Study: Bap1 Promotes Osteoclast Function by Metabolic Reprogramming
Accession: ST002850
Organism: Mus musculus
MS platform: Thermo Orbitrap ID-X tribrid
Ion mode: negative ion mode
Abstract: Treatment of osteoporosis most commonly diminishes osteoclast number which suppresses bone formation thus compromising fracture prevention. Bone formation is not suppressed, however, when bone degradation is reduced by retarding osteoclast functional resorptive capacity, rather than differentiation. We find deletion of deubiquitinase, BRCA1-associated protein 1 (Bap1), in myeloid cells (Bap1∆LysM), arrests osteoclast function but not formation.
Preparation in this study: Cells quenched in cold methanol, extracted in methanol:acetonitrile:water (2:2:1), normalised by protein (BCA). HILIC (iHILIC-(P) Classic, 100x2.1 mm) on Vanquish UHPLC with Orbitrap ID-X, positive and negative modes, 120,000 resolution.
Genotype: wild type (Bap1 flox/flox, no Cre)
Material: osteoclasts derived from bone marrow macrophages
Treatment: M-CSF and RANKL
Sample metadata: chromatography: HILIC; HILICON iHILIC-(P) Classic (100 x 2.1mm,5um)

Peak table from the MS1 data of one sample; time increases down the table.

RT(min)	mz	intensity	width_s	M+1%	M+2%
15.05	196.939	3.3e4	17	-	-
15.05	130.087	2.0e4	27	-	-
15.05	141.020	2.6e3	48	-	-
15.08	112.052	2.0e4	35	-	-
15.08	114.936	3.5e3	17	-	-
15.12	121.041	1.6e4	23	-	-
15.12	155.002	1.4e4	23	-	-
15.12	135.045	1.3e4	39	-	-
15.12	78.959	2.5e3	12	-	-
15.18	159.067	1.7e3	14	-	-
15.21	115.051	1.3e4	15	-	-
15.21	88.004	7.3e3	21	-	-
15.21	114.936	4.6e3	15	-	-
15.21	147.030	2.1e3	15	-	-
15.25	91.040	1.7e4	23	-	-
15.25	91.030	1.3e4	21	-	-
15.25	93.019	3.8e3	10	-	-
15.28	173.497	4.5e3	19	-	-
15.31	135.045	1.2e4	14	-	-
15.31	97.041	1.0e4	17	-	-
15.31	111.020	9.4e3	29	-	-
15.31	78.959	3.4e3	17	-	-
15.34	82.041	1.4e4	41	-	-
15.34	123.902	1.1e4	19	-	-
15.34	90.010	6.3e3	43	-	-
15.34	93.019	4.0e3	15	-	-
15.37	83.025	4.9e4	25	-	-
15.37	112.052	2.1e4	10	-	-
15.41	196.939	3.2e4	23	-	-
15.41	130.087	1.9e4	17	-	-
15.41	126.905	1.2e4	48	-	-
15.41	96.977	4.3e3	29	-	-
15.44	96.970	1.5e4	12	-	-
15.44	97.041	1.0e4	37	-	-
15.44	88.004	6.8e3	8	-	-
15.50	135.045	1.2e4	8	-	-
15.54	115.051	1.2e4	17	-	-
15.54	123.902	1.1e4	12	-	-
15.57	116.928	1.2e4	25	-	-
15.57	114.936	4.5e3	14	-	-
15.60	196.939	3.1e4	10	-	-
15.60	116.035	1.4e4	37	-	-
15.60	82.041	1.3e4	12	-	-
15.63	75.009	2.9e4	74	-	-
15.63	91.030	1.2e4	8	-	-
15.63	144.067	3.3e3	224	-	-
15.63	147.030	2.1e3	19	-	-
15.66	123.902	1.2e4	17	-	-
15.66	114.936	4.5e3	23	-	-
15.70	93.019	3.6e3	12	-	-
15.73	78.959	2.1e3	15	-	-
15.76	89.024	4.2e4	21	-	-
15.76	116.035	1.3e4	17	-	-
15.76	257.240	2.0e3	19	-	-
15.79	151.061	3.5e3	31	-	-
15.82	86.025	7.6e3	10	-	-
15.86	155.002	1.3e4	17	-	-
15.86	93.019	4.2e3	12	-	-
15.95	123.902	1.3e4	8	-	-
